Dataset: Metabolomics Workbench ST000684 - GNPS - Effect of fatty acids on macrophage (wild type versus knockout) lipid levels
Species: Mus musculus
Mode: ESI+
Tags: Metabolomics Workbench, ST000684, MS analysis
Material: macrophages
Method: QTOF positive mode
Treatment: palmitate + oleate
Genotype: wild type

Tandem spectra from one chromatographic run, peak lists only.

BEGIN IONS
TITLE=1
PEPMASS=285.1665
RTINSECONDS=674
88.1143 6
89.1165 2
109.1012 2
120.9708 2
142.0833 2
155.0325 21
165.0021 8
173.0404 4
181.0114 8
183.9560 3
201.1153 3
201.1376 3
224.9948 2
226.9823 2
227.0011 12
229.1010 9
243.1430 6
285.1661 100
END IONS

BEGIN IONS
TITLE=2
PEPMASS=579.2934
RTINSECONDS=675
301.1410 100
579.2919 14
END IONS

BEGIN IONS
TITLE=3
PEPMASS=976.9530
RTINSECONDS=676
59.0633 5
567.5635 6
591.5507 14
592.5615 7
593.5729 93
595.5987 5
603.5289 7
675.6264 4
677.6212 4
677.6624 100
678.6674 4
679.6774 5
687.6268 80
687.6677 7
703.6866 11
853.8512 32
916.7688 4
959.8994 5
END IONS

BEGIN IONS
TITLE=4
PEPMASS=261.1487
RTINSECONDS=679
98.9754 100
99.9801 29
101.0100 13
140.0047 26
142.0351 13
158.9960 36
159.9966 22
160.0313 38
164.9579 14
177.0594 12
200.0540 17
200.9259 19
201.0505 12
201.0622 16
242.9239 14
242.9687 58
244.1282 14
244.1485 17
END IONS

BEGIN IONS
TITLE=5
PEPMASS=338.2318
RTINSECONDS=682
59.0623 100
60.0647 13
60.0831 22
88.1128 5
149.0242 7
205.0870 4
255.1338 4
256.2670 5
303.3049 4
321.3033 5
END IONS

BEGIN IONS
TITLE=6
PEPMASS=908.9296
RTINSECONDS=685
551.5080 5
553.5778 17
563.5508 3
567.5541 4
579.5927 11
593.5706 15
607.5639 8
609.6396 65
619.6048 100
620.6049 13
626.5233 5
633.5786 6
635.5937 10
635.6474 20
651.5276 5
891.8828 14
891.9223 7
END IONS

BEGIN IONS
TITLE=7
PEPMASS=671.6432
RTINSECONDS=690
123.1164 2
393.2998 7
551.5043 40
573.4847 50
574.5122 2
635.1010 3
635.5900 2
669.5101 2
669.9983 2
671.6453 100
END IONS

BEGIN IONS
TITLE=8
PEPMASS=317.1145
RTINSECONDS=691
88.1165 3
89.1155 4
98.9774 4
102.0908 2
103.1315 2
107.9693 3
125.0592 3
145.0950 2
181.9215 2
237.0225 3
238.8676 2
256.9644 14
256.9926 2
257.1377 8
282.1973 5
282.2328 6
282.2559 8
317.1170 100
END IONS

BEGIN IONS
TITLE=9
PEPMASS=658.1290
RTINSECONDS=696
123.1170 2
283.0077 1
310.0463 1
311.0417 1
440.3907 1
441.3781 1
538.4994 1
560.4893 1
593.3588 1
593.3752 4
621.5875 5
622.0890 3
623.4307 2
623.5011 1
641.4487 1
641.5002 2
656.0425 1
658.1292 100
END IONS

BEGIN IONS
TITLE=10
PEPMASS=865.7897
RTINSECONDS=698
59.0626 19
564.5483 9
565.5275 6
565.5610 9
566.5521 98
567.5626 5
577.5194 71
578.5292 9
591.5681 10
592.5692 100
593.5797 15
721.5016 8
780.5495 7
783.5608 7
805.6032 13
808.5872 5
END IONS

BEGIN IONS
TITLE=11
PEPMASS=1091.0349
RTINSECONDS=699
537.5235 2
551.5042 4
561.5240 5
577.5196 5
791.7474 29
817.7618 65
1073.9827 2
1074.0210 5
1091.0298 100
END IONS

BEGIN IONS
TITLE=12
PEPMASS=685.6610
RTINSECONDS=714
123.1161 2
149.0226 1
205.0862 1
279.1587 1
391.2829 5
431.0737 1
439.3822 1
440.3817 1
468.4153 1
524.4700 1
565.5295 1
587.4869 1
587.5130 1
649.1136 2
649.6196 1
683.4635 1
683.4940 1
685.6597 100
END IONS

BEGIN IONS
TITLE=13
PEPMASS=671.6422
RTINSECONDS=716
123.1173 2
393.2982 4
551.5047 22
573.4846 29
635.1027 4
635.6035 2
671.6452 100
END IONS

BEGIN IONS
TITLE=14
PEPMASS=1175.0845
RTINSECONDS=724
537.5240 7
551.5021 2
563.5378 14
577.5179 15
589.5546 2
603.5333 8
875.8038 24
889.7864 9
901.8255 13
915.8014 31
1158.0660 6
1175.0905 100
END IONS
